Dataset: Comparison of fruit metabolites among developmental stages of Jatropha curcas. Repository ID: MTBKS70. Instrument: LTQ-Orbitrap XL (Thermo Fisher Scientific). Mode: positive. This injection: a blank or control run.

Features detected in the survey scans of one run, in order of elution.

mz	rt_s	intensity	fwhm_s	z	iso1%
1083.618	3029	1.9e4	85	-	-
236.188	3029	1.8e4	17	-	-
468.390	3035	3.4e4	13	-	-
1028.817	3038	1.8e4	127	-	-
376.027	3040	2.6e4	58	-	-
307.990	3042	1.9e4	84	-	-
761.433	3042	1.9e4	45	-	-
461.273	3042	1.4e4	111	-	-
562.838	3042	1.4e4	23	-	-
1014.793	3044	4.5e4	150	-	-
424.363	3044	2.9e4	14	-	-
309.987	3044	2.1e4	14	-	-
254.248	3047	1.9e4	14	-	-
1311.056	3047	1.6e4	104	-	-
810.386	3049	1.7e4	18	-	-
380.337	3051	3.0e4	16	-	-
363.311	3051	2.2e4	12	-	-
809.656	3051	1.9e4	83	-	-
235.194	3058	2.5e4	16	-	-
338.329	3058	1.4e4	12	-	-
336.311	3060	1.9e4	14	-	-
319.285	3061	2.3e4	14	-	-
609.304	3065	1.7e4	10	-	-
1082.615	3066	5.3e4	267	-	-
541.950	3068	2.2e4	46	-	-
235.170	3070	4.5e4	31	-	-
235.191	3070	4.4e4	42	-	-
275.258	3070	2.1e4	10	-	-
338.331	3071	7.3e4	27	1	31
883.674	3071	2.3e4	151	-	-
312.317	3073	1.8e4	17	-	-
571.462	3075	1.6e4	29	-	-
882.672	3076	3.6e4	181	-	-
675.677	3078	8.1e4	32	1	47
338.352	3078	7.9e4	40	1	27
650.627	3078	7.5e4	44	-	-
808.653	3078	2.8e4	172	-	-
338.356	3078	2.6e4	15	-	-
229.199	3078	1.6e4	75	-	-
338.319	3078	1.5e4	29	-	-
338.323	3080	3.4e4	22	1	19
338.360	3080	3.0e4	37	-	-
338.326	3080	3.0e4	24	1	22
338.365	3080	1.7e4	45	-	-
338.369	3080	1.7e4	20	-	-
235.193	3082	3.0e4	13	-	-
226.180	3082	2.7e4	164	-	-
962.913	3083	6.0e4	51	-	-
340.357	3083	2.1e4	86	-	-
964.920	3083	1.7e4	35	-	-
526.432	3085	3.8e4	72	-	-
557.277	3085	1.5e4	12	-	-
378.046	3088	3.7e4	22	-	-
651.631	3088	3.5e4	51	-	-
746.562	3090	1.8e4	24	-	-
338.373	3090	1.7e4	34	-	-
171.100	3090	1.6e4	108	-	-
184.112	3092	4.1e4	398	-	-
339.355	3092	1.7e4	34	-	-
465.379	3092	1.6e4	20	-	-
307.992	3092	1.4e4	10	-	-
235.171	3093	2.3e4	12	-	-
114.091	3093	1.8e4	144	-	-
609.257	3093	1.5e4	105	-	-
460.270	3095	4.8e4	267	-	-
336.326	3095	4.2e4	22	1	29
963.916	3095	4.2e4	47	-	-
658.510	3095	3.3e4	44	-	-
702.537	3095	2.9e4	68	-	-
421.353	3095	1.9e4	34	-	-
344.316	3097	5.6e4	19	-	-
179.064	3097	1.8e4	141	-	-
546.598	3102	2.2e4	129	-	-
394.353	3103	3.1e4	72	-	-
626.580	3103	1.5e4	130	-	-
345.319	3103	1.5e4	15	-	-
614.484	3105	3.8e4	51	-	-
377.326	3107	3.0e4	77	1	21
378.026	3107	2.9e4	26	-	-
309.986	3107	2.6e4	15	-	-
644.592	3114	3.8e4	190	1	29
570.458	3114	3.7e4	74	-	-
151.097	3114	1.8e4	26	-	-
235.172	3121	3.9e4	25	-	-
376.027	3122	3.4e4	89	-	-
235.196	3122	3.0e4	65	-	-
235.197	3122	2.3e4	16	-	-
235.163	3122	2.1e4	53	-	-
957.693	3122	1.6e4	75	-	-
553.431	3122	1.5e4	26	-	-
1288.175	3124	4.4e4	290	-	-
482.405	3124	3.7e4	71	1	29
376.047	3124	3.5e4	102	-	-
235.170	3124	3.5e4	60	-	-
1251.151	3124	2.4e4	101	-	-
938.866	3124	2.3e4	235	-	-
1131.707	3124	1.6e4	103	-	-
686.639	3126	5.5e4	345	-	-
541.949	3126	2.2e4	35	-	-
509.405	3126	1.4e4	32	-	-
956.691	3129	2.2e4	177	-	-
625.577	3131	3.6e4	195	-	-
378.024	3131	3.2e4	23	-	-
309.989	3133	2.2e4	18	-	-
382.039	3133	1.5e4	158	-	-
1324.168	3137	3.7e4	305	-	-
937.863	3137	3.5e4	212	-	-
1289.175	3137	1.9e4	181	1	51
409.999	3137	1.6e4	328	-	-
666.604	3138	6.2e4	269	1	53
352.321	3138	2.8e4	20	-	-
701.591	3138	2.8e4	63	-	-
701.604	3138	2.6e4	243	-	-
1250.148	3138	2.6e4	152	-	-
235.198	3138	2.4e4	12	-	-
639.557	3138	1.8e4	278	-	-
810.387	3138	1.6e4	9	2	91
903.601	3138	1.4e4	14	1	51
378.046	3140	5.7e4	47	-	-
773.615	3140	4.4e4	369	1	58
378.027	3140	4.0e4	20	-	-
1361.191	3140	3.0e4	229	-	-
461.330	3140	2.6e4	156	-	-
865.645	3140	2.3e4	92	-	-
609.263	3140	2.1e4	12	-	-
438.379	3142	4.2e4	73	-	-
755.659	3142	1.7e4	301	-	-
1081.556	3142	1.6e4	13	-	-
307.992	3142	1.5e4	16	-	-
378.049	3146	2.1e4	11	-	-
537.150	3151	6.4e4	11	1	29
575.106	3151	2.6e4	11	-	-
307.988	3151	1.7e4	20	-	-
582.208	3151	1.4e4	9	-	-
280.264	3155	4.3e4	20	1	22
236.188	3155	2.1e4	13	-	-
376.026	3156	3.7e4	13	-	-
378.023	3156	3.5e4	31	-	-
713.576	3156	2.0e4	128	-	-
604.539	3156	1.9e4	352	-	-
1360.188	3160	3.0e4	114	-	-
136.022	3160	2.9e4	287	-	-
350.327	3160	1.9e4	74	-	-
333.300	3160	1.5e4	68	-	-
1342.179	3162	2.3e4	227	1	114
1362.193	3162	1.9e4	201	-	-
376.056	3162	1.6e4	45	-	-
1325.171	3164	3.4e4	313	-	-
235.169	3166	5.0e4	26	1	14
235.191	3166	3.9e4	33	-	-
376.016	3166	1.8e4	61	-	-
378.015	3166	1.6e4	27	-	-
376.061	3166	1.6e4	44	-	-
309.989	3169	1.9e4	43	-	-
376.026	3177	3.6e4	24	-	-
535.605	3180	1.6e4	31	-	-
667.623	3182	2.4e4	118	-	-
716.553	3184	1.5e4	35	1	45
235.194	3189	2.3e4	40	-	-
654.576	3193	1.6e4	52	-	-
282.222	3195	6.5e4	19	1	26
1081.222	3195	2.7e4	35	-	-
541.949	3195	1.8e4	37	-	-
628.500	3197	2.0e4	49	-	-
376.029	3199	4.5e4	19	-	-
236.188	3199	2.1e4	15	-	-
376.056	3199	1.7e4	24	-	-
312.326	3200	2.7e4	54	-	-
352.321	3206	7.8e4	21	1	24
307.992	3206	1.8e4	30	-	-
378.024	3210	3.9e4	72	-	-
378.051	3210	2.2e4	11	-	-
235.169	3216	4.1e4	26	-	-
235.193	3216	3.2e4	11	-	-
235.156	3216	1.6e4	123	-	-
235.203	3216	1.4e4	34	-	-
810.388	3217	1.5e4	34	-	-
411.203	3221	1.7e4	13	-	-
376.016	3223	1.6e4	22	-	-
376.046	3225	5.4e4	62	-	-
376.030	3225	4.7e4	13	1	11
235.192	3225	4.4e4	41	1	16
427.378	3225	3.2e4	30	1	31
378.013	3225	1.5e4	47	-	-
380.042	3227	4.8e4	298	-	-
235.200	3227	1.4e4	21	-	-
376.055	3229	1.6e4	33	-	-
378.054	3232	1.8e4	52	-	-
236.188	3238	2.8e4	59	-	-
1014.500	3240	1.6e4	222	-	-
309.990	3242	1.7e4	13	-	-
235.203	3242	1.7e4	41	-	-
376.059	3242	1.4e4	80	-	-
609.257	3253	1.6e4	89	-	-
380.021	3253	1.4e4	66	-	-
376.027	3254	4.6e4	93	-	-
307.990	3254	2.9e4	22	-	-
267.268	3254	2.6e4	34	-	-
1169.218	3254	2.5e4	14	-	-
1169.719	3254	1.6e4	34	1	56
